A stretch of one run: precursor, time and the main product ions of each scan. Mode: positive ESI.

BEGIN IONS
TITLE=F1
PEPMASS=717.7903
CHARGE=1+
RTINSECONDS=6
72.0500 8
72.0546 6
405.8161 5
407.8095 7
425.8221 4
463.7886 3
481.7932 25
482.7965 9
483.7861 39
499.8005 11
500.8028 6
501.7967 100
502.7981 4
557.7766 4
558.7756 3
575.7736 4
577.7728 30
595.7834 36
END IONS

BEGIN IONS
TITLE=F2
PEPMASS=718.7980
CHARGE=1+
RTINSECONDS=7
72.0231 28
405.8136 9
407.8102 9
464.7877 6
481.7939 34
482.7987 40
483.7873 38
484.7879 8
499.8030 10
501.7970 100
502.7996 22
503.7979 14
558.7720 9
577.7740 28
578.7728 9
595.7825 33
596.7834 12
597.7852 11
END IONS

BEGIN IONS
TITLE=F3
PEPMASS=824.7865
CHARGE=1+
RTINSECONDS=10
72.0482 25
72.0528 23
133.9695 17
151.9801 54
245.9669 24
335.8878 24
353.8961 16
355.8924 31
429.8712 22
431.8692 100
449.8798 15
502.7837 23
523.8058 16
541.8156 48
596.7731 17
614.7817 68
617.7930 13
708.7681 14
END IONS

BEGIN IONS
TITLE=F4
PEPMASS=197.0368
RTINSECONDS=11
70.9578 12
72.9372 9
88.9682 5
111.9841 48
113.9636 41
114.9835 19
115.9589 14
128.0006 5
129.9948 31
130.9788 100
131.9740 32
132.9944 38
133.9697 44
148.9893 82
149.9840 4
156.0100 11
173.0008 11
174.0202 4
END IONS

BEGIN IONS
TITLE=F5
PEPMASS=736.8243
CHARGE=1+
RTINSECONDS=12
407.8110 4
428.8312 15
481.7903 20
482.7992 4
483.7869 28
499.8005 15
500.8047 5
501.7970 100
502.8001 10
503.7966 5
504.8105 10
522.8156 16
523.8145 4
524.8112 4
558.7704 4
577.7725 33
595.7844 54
596.7867 11
END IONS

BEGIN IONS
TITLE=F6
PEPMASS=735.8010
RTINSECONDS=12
336.8938 5
407.8118 4
426.8369 3
428.8297 13
481.7914 22
483.7858 35
499.8043 17
500.8018 12
501.7971 100
502.8013 3
504.8064 10
522.8167 31
559.7635 3
575.7737 5
577.7726 44
593.7891 4
594.7833 3
595.7823 68
END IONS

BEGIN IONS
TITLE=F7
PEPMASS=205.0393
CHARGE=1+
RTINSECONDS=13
90.9475 3
121.9659 12
139.9764 100
162.9924 30
182.0232 43
205.0388 5
END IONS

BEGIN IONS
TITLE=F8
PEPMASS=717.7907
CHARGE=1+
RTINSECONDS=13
464.7891 8
482.7966 23
483.7910 19
484.7971 43
485.7935 6
499.8022 10
501.7997 43
502.7982 40
503.7980 100
521.8088 20
558.7730 6
559.7802 6
560.7731 9
561.6524 6
578.7826 8
579.7722 10
597.7825 63
597.9541 6
END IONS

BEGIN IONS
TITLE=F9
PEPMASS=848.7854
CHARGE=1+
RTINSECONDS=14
72.0364 100
151.9806 48
245.9669 18
335.8871 26
353.8964 17
355.8918 34
429.8739 20
431.8683 91
447.8265 18
449.8800 11
502.7861 9
520.7961 21
523.8040 26
541.8176 48
594.7764 8
596.7711 9
614.7805 68
708.7675 9
END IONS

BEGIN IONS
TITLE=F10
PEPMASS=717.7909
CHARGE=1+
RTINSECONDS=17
402.9345 2
405.8156 4
407.8111 4
481.7908 16
482.7932 3
483.7861 40
499.8018 9
500.8015 8
501.7968 100
502.7975 4
519.8077 4
577.7717 30
578.7725 4
595.7823 41
596.7803 2
699.8801 2
END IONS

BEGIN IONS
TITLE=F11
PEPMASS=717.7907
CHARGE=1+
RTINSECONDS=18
62.8874 4
364.4407 5
407.8086 6
481.7945 19
482.7980 24
483.7849 41
484.7861 6
499.8026 8
501.7961 100
502.7996 24
503.7967 29
518.3354 5
577.7727 25
578.7803 6
595.7826 28
596.7829 6
597.7819 23
618.9144 5
END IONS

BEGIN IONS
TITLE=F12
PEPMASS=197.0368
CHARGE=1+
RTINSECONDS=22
60.9544 6
70.9578 7
72.9372 8
80.9767 6
111.9842 40
113.9637 31
114.9840 24
115.9592 10
127.9997 7
129.9946 32
130.9787 84
131.9736 44
132.9944 41
133.9694 52
148.9891 100
149.9844 10
156.0102 10
173.0012 11
END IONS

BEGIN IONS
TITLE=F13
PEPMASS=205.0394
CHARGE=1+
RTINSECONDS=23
121.9657 14
139.9765 100
162.9922 31
182.0232 49
205.0389 7
END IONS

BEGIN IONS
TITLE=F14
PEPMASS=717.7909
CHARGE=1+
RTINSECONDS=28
88.0836 5
106.0055 5
185.9436 5
405.8120 5
481.7906 22
483.7866 20
501.7969 100
536.1766 5
577.7719 30
595.7842 35
641.1199 6
END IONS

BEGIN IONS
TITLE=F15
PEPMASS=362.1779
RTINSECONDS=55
72.9599 47
77.9270 31
77.9321 100
78.0387 9
78.0436 29
217.1041 43
302.1587 6
332.1677 5
END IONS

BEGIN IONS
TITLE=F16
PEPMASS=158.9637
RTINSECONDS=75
57.0701 2
58.9607 2
64.9774 100
71.0854 2
76.0393 2
128.0704 6
158.9632 3
END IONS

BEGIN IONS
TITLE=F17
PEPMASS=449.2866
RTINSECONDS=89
50.0261 1
89.0593 3
102.0681 1
123.0669 1
134.9826 1
193.9049 1
449.2863 100
END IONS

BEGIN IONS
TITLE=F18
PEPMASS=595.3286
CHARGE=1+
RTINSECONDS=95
105.8650 1
128.0229 1
185.9816 1
414.5028 2
426.3366 2
595.3288 100
END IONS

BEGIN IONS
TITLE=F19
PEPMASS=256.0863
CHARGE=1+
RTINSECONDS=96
117.8571 40
117.9590 77
118.9595 47
119.9570 100
136.9698 48
137.9669 49
183.9959 41
END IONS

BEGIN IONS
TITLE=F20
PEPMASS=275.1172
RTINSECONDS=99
105.0424 61
122.9440 62
215.0889 85
257.0981 100
END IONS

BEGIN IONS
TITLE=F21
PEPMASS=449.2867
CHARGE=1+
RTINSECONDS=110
50.0316 1
101.0045 1
197.8235 1
449.2865 100
END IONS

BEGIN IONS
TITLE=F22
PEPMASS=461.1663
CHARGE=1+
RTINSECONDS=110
62.9393 2
89.8809 2
143.0959 2
155.8264 3
157.8942 2
191.0583 4
229.0848 3
231.0905 5
233.0003 4
249.1010 24
289.1322 24
307.1411 25
334.9111 3
347.1733 100
347.2137 5
348.1755 3
END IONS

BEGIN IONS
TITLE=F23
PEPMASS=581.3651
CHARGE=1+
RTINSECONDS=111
70.0316 1
365.2059 1
581.3651 100
END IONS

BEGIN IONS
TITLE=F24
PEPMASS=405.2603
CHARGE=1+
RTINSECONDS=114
53.9735 1
60.0089 1
72.0588 2
72.0631 14
80.9473 1
206.8261 1
293.1329 1
307.0865 1
405.2599 100
END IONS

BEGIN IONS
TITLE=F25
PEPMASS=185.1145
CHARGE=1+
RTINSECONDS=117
143.9189 8
161.9294 7
185.1147 100
END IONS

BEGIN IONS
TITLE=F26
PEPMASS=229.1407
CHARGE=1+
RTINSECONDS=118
115.9639 6
133.9743 2
229.1405 100
END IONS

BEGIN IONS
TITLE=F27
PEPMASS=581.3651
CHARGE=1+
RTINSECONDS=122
61.0838 1
98.8523 1
232.7508 6
444.3761 2
581.3649 100
END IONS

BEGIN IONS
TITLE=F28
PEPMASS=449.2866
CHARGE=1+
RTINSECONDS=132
50.0316 1
337.1606 1
449.2863 100
END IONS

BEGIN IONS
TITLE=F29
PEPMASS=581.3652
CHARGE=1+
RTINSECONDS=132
63.0847 1
64.8842 1
71.0826 2
92.9918 1
174.8751 1
233.1781 3
233.2037 5
253.8987 2
581.3644 100
END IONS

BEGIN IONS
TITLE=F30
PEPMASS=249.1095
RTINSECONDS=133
91.0512 2
113.9639 11
114.9623 9
131.9742 26
132.9729 15
149.9848 2
225.9592 2
249.1090 100
END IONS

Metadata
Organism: Staphylococcus aureus
MS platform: Q Exactive Plus
Extract: trypsin digest in MeOH/H2O 1:1
Material: purified lipoprotein Lpl1 tryptic digest
Strain: SA113
Project: Staphylococcus aureus lipopeptides
